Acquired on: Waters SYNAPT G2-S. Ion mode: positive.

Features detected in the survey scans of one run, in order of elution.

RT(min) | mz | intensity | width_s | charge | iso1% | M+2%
12.31 | 273.165 | 4.4e2 | 6 | - | - | -
12.31 | 357.170 | 3.0e2 | 19 | - | - | -
12.31 | 326.218 | 2.7e2 | 15 | - | - | -
12.31 | 81.063 | 2.3e2 | 14 | - | - | -
12.31 | 107.053 | 2.2e2 | 7 | - | - | -
12.31 | 111.110 | 1.1e2 | 8 | - | - | -
12.33 | 707.483 | 2.5e2 | 10 | - | - | -
12.33 | 217.191 | 2.1e2 | 7 | - | - | -
12.33 | 167.981 | 1.5e2 | 15 | - | - | -
12.33 | 299.160 | 1.4e2 | 9 | - | - | -
12.34 | 277.210 | 3.5e2 | 10 | - | - | -
12.34 | 219.133 | 3.4e2 | 13 | - | - | -
12.34 | 413.270 | 3.1e2 | 11 | - | - | -
12.34 | 556.456 | 2.7e2 | 12 | - | - | -
12.34 | 824.352 | 2.6e2 | 21 | - | - | -
12.34 | 293.209 | 2.6e2 | 16 | - | - | -
12.34 | 179.087 | 2.0e2 | 11 | - | - | -
12.34 | 139.105 | 1.5e2 | 12 | - | - | -
12.36 | 609.322 | 4.5e2 | 7 | - | - | -
12.36 | 219.205 | 3.2e2 | 11 | - | - | -
12.36 | 214.249 | 3.1e2 | 29 | - | - | -
12.36 | 752.615 | 2.5e2 | 13 | - | - | -
12.36 | 664.449 | 2.1e2 | 10 | - | - | -
12.36 | 98.089 | 2.1e2 | 11 | - | - | -
12.40 | 270.098 | 2.6e2 | 9 | - | - | -
12.40 | 457.283 | 2.6e2 | 9 | - | - | -
12.40 | 540.388 | 1.6e2 | 10 | - | - | -
12.45 | 322.181 | 2.8e2 | 19 | - | - | -
12.45 | 197.124 | 2.3e2 | 24 | - | - | -
12.45 | 166.128 | 1.8e2 | 20 | - | - | -
12.45 | 841.331 | 1.5e2 | 11 | - | - | -
12.48 | 723.534 | 4.4e2 | 4 | - | - | -
12.48 | 549.430 | 3.3e2 | 5 | - | - | -
12.48 | 415.252 | 3.2e2 | 4 | - | - | -
12.48 | 636.402 | 2.5e2 | 10 | - | - | -
12.49 | 421.323 | 4.0e2 | 4 | - | - | -
12.49 | 319.227 | 2.0e2 | 13 | - | - | -
12.49 | 439.353 | 2.0e2 | 11 | - | - | -
12.49 | 113.052 | 1.8e2 | 8 | - | - | -
12.50 | 766.554 | 4.6e2 | 4 | - | - | -
12.50 | 139.116 | 4.1e2 | 12 | - | - | -
12.50 | 371.188 | 4.0e2 | 16 | - | - | -
12.50 | 167.089 | 3.1e2 | 4 | - | - | -
12.50 | 679.433 | 2.8e2 | 11 | - | - | -
12.50 | 156.125 | 2.8e2 | 24 | - | - | -
12.50 | 365.207 | 2.7e2 | 4 | - | - | -
12.50 | 237.218 | 2.3e2 | 5 | - | - | -
12.50 | 663.477 | 2.2e2 | 15 | - | - | -
12.50 | 610.203 | 2.1e2 | 4 | - | - | -
12.50 | 83.078 | 1.9e2 | 17 | - | - | -
12.51 | 297.241 | 4.1e2 | 15 | - | - | -
12.51 | 355.248 | 4.0e2 | 6 | - | - | -
12.51 | 147.073 | 2.7e2 | 6 | - | - | -
12.51 | 193.157 | 2.6e2 | 11 | - | - | -
12.51 | 247.240 | 2.3e2 | 23 | - | - | -
12.51 | 311.218 | 2.1e2 | 2 | - | - | -
12.51 | 209.148 | 2.1e2 | 5 | - | - | -
12.51 | 85.069 | 2.0e2 | 15 | - | - | -
12.52 | 225.108 | 3.7e2 | 30 | - | - | -
12.52 | 173.127 | 3.5e2 | 3 | - | - | -
12.52 | 229.234 | 3.0e2 | 7 | - | - | -
12.52 | 271.152 | 1.6e2 | 14 | - | - | -
12.53 | 284.295 | 4.0e2 | 15 | - | - | -
12.53 | 719.548 | 3.6e2 | 29 | - | - | -
12.53 | 233.148 | 2.8e2 | 16 | - | - | -
12.53 | 193.098 | 2.7e2 | 6 | - | - | -
12.53 | 158.090 | 2.0e2 | 41 | - | - | -
12.53 | 321.244 | 1.9e2 | 2 | - | - | -
12.53 | 498.412 | 1.6e2 | 5 | - | - | -
12.54 | 840.334 | 3.9e2 | 10 | - | - | -
12.54 | 269.246 | 3.3e2 | 10 | - | - | -
12.54 | 393.327 | 3.1e2 | 2 | - | - | -
12.54 | 617.401 | 3.0e2 | 4 | - | - | -
12.54 | 233.225 | 2.8e2 | 5 | - | - | -
12.54 | 174.143 | 2.5e2 | 5 | - | - | -
12.54 | 402.362 | 2.4e2 | 4 | - | - | -
12.54 | 154.111 | 2.1e2 | 6 | - | - | -
12.55 | 669.643 | 3.9e2 | 26 | - | - | -
12.55 | 301.076 | 3.5e2 | 24 | - | - | -
12.55 | 529.388 | 3.3e2 | 9 | - | - | -
12.55 | 125.065 | 2.9e2 | 10 | - | - | -
12.55 | 146.974 | 2.5e2 | 13 | - | - | -
12.55 | 469.362 | 2.2e2 | 6 | - | - | -
12.55 | 123.110 | 2.1e2 | 10 | - | - | -
12.56 | 281.247 | 3.4e2 | 20 | - | - | -
12.56 | 81.063 | 1.7e2 | 7 | - | - | -
12.57 | 479.286 | 4.5e2 | 26 | - | - | -
12.57 | 551.359 | 4.2e2 | 7 | - | - | -
12.57 | 551.374 | 3.5e2 | 5 | - | - | -
12.57 | 277.214 | 3.3e2 | 5 | - | - | -
12.57 | 733.573 | 3.3e2 | 8 | - | - | -
12.57 | 709.383 | 3.1e2 | 4 | - | - | -
12.57 | 312.327 | 2.9e2 | 4 | - | - | -
12.57 | 109.094 | 2.4e2 | 32 | - | - | -
12.58 | 523.316 | 4.3e2 | 7 | - | - | -
12.58 | 573.371 | 4.0e2 | 6 | - | - | -
12.58 | 722.539 | 3.7e2 | 6 | - | - | -
12.58 | 443.308 | 3.4e2 | 8 | - | - | -
12.58 | 299.199 | 3.4e2 | 4 | - | - | -
12.58 | 479.281 | 3.3e2 | 6 | - | - | -
12.58 | 305.270 | 3.2e2 | 3 | - | - | -
12.58 | 251.199 | 2.5e2 | 3 | - | - | -
12.58 | 370.358 | 2.5e2 | 15 | - | - | -
12.60 | 365.210 | 3.0e2 | 19 | - | - | -
12.60 | 284.236 | 2.8e2 | 32 | - | - | -
12.60 | 121.094 | 2.6e2 | 7 | - | - | -
12.60 | 522.610 | 2.6e2 | 17 | - | - | -
12.60 | 175.143 | 2.5e2 | 10 | - | - | -
12.61 | 329.190 | 4.4e2 | 17 | - | - | -
12.61 | 315.174 | 4.2e2 | 9 | - | - | -
12.61 | 265.249 | 4.2e2 | 11 | - | - | -
12.61 | 411.316 | 2.5e2 | 7 | - | - | -
12.61 | 207.134 | 2.3e2 | 12 | - | - | -
12.63 | 435.256 | 4.4e2 | 6 | - | - | -
12.63 | 347.199 | 4.0e2 | 5 | - | - | -
12.63 | 221.149 | 3.0e2 | 13 | - | - | -
12.63 | 219.172 | 2.5e2 | 21 | - | - | -
12.63 | 354.288 | 2.3e2 | 46 | - | - | -
12.63 | 729.517 | 2.3e2 | 8 | - | - | -
12.67 | 709.587 | 4.2e2 | 25 | - | - | -
12.67 | 484.265 | 3.5e2 | 68 | - | - | -
12.67 | 135.072 | 3.2e2 | 8 | - | - | -
12.67 | 591.369 | 2.8e2 | 19 | - | - | -
12.67 | 397.273 | 2.4e2 | 7 | - | - | -
12.67 | 593.365 | 2.0e2 | 8 | - | - | -
12.67 | 703.565 | 1.9e2 | 13 | - | - | -
12.67 | 509.381 | 1.8e2 | 10 | - | - | -
12.67 | 137.088 | 1.5e2 | 13 | - | - | -
12.69 | 614.502 | 3.7e2 | 13 | - | - | -
12.69 | 551.447 | 3.3e2 | 14 | - | - | -
12.69 | 233.149 | 3.3e2 | 16 | - | - | -
12.69 | 199.176 | 3.0e2 | 26 | - | - | -
12.69 | 164.077 | 2.9e2 | 8 | - | - | -
12.69 | 282.278 | 2.7e2 | 11 | - | - | -
12.69 | 841.324 | 2.2e2 | 22 | - | - | -
12.69 | 692.513 | 1.9e2 | 9 | - | - | -
12.69 | 579.346 | 1.5e2 | 13 | - | - | -
12.70 | 551.342 | 4.3e2 | 9 | - | - | -
12.70 | 774.555 | 3.1e2 | 7 | - | - | -
12.70 | 199.144 | 2.8e2 | 28 | - | - | -
12.70 | 233.072 | 2.8e2 | 9 | - | - | -
12.70 | 720.550 | 2.7e2 | 15 | - | - | -
12.70 | 435.208 | 2.7e2 | 25 | - | - | -
12.72 | 706.531 | 3.5e2 | 13 | - | - | -
12.72 | 169.102 | 2.8e2 | 14 | - | - | -
12.72 | 467.239 | 2.5e2 | 7 | - | - | -
12.75 | 273.220 | 4.3e2 | 24 | - | - | -
12.75 | 691.511 | 3.9e2 | 15 | - | - | -
12.75 | 249.181 | 3.5e2 | 42 | - | - | -
12.75 | 105.063 | 2.8e2 | 13 | - | - | -
12.75 | 119.079 | 2.7e2 | 13 | - | - | -
12.75 | 429.245 | 2.6e2 | 13 | - | - | -
12.75 | 598.104 | 2.5e2 | 12 | - | - | -
12.75 | 95.078 | 2.2e2 | 12 | - | - | -
12.75 | 760.605 | 2.0e2 | 11 | - | - | -
12.78 | 167.980 | 3.4e2 | 28 | - | - | -
12.78 | 451.178 | 3.2e2 | 19 | - | - | -
12.78 | 178.129 | 3.1e2 | 16 | - | - | -
12.78 | 245.223 | 2.6e2 | 18 | - | - | -
12.78 | 192.143 | 2.1e2 | 16 | - | - | -
12.78 | 205.102 | 2.0e2 | 12 | - | - | -
12.78 | 399.331 | 1.9e2 | 15 | - | - | -
12.78 | 201.085 | 1.9e2 | 8 | - | - | -
12.81 | 338.343 | 3.3e2 | 27 | - | - | -
12.81 | 322.180 | 2.6e2 | 18 | - | - | -
12.81 | 271.096 | 2.1e2 | 16 | - | - | -
12.84 | 928.728 | 4.2e2 | 17 | - | - | -
12.84 | 365.140 | 4.2e2 | 40 | - | - | -
12.84 | 315.229 | 3.6e2 | 23 | - | - | -
12.84 | 162.072 | 3.5e2 | 16 | - | - | -
12.84 | 156.107 | 2.8e2 | 16 | - | - | -
12.84 | 263.234 | 2.5e2 | 16 | - | - | -
12.84 | 200.087 | 2.4e2 | 32 | - | - | -
12.84 | 746.550 | 2.2e2 | 20 | - | - | -
12.84 | 469.362 | 2.1e2 | 13 | - | - | -
12.84 | 207.170 | 1.8e2 | 15 | - | - | -
12.88 | 216.120 | 4.5e2 | 13 | - | - | -
12.88 | 150.060 | 3.7e2 | 112 | - | - | -
12.88 | 705.542 | 3.1e2 | 10 | - | - | -
12.88 | 354.286 | 2.6e2 | 31 | - | - | -
12.88 | 286.219 | 1.9e2 | 15 | - | - | -
12.88 | 848.545 | 1.9e2 | 16 | - | - | -
12.92 | 143.975 | 3.9e2 | 42 | - | - | -
12.92 | 326.216 | 3.7e2 | 52 | - | - | -
12.92 | 136.068 | 3.5e2 | 16 | - | - | -
12.92 | 577.220 | 3.3e2 | 45 | - | - | -
12.92 | 752.613 | 3.0e2 | 51 | - | - | -
12.92 | 133.069 | 2.7e2 | 16 | - | - | -
12.92 | 91.497 | 2.6e2 | 40 | - | - | -
12.92 | 520.351 | 2.1e2 | 24 | - | - | -
12.92 | 124.044 | 1.8e2 | 16 | - | - | -
12.95 | 206.099 | 4.6e2 | 27 | - | - | -
12.95 | 154.111 | 4.1e2 | 37 | - | - | -
12.95 | 283.262 | 4.0e2 | 47 | - | - | -
12.95 | 87.997 | 3.9e2 | 33 | - | - | -
12.95 | 610.202 | 3.9e2 | 15 | - | - | -
12.95 | 570.472 | 3.1e2 | 21 | - | - | -
12.95 | 79.989 | 2.9e2 | 23 | - | - | -
12.95 | 123.048 | 2.4e2 | 29 | - | - | -
12.98 | 233.146 | 4.1e2 | 8 | - | - | -
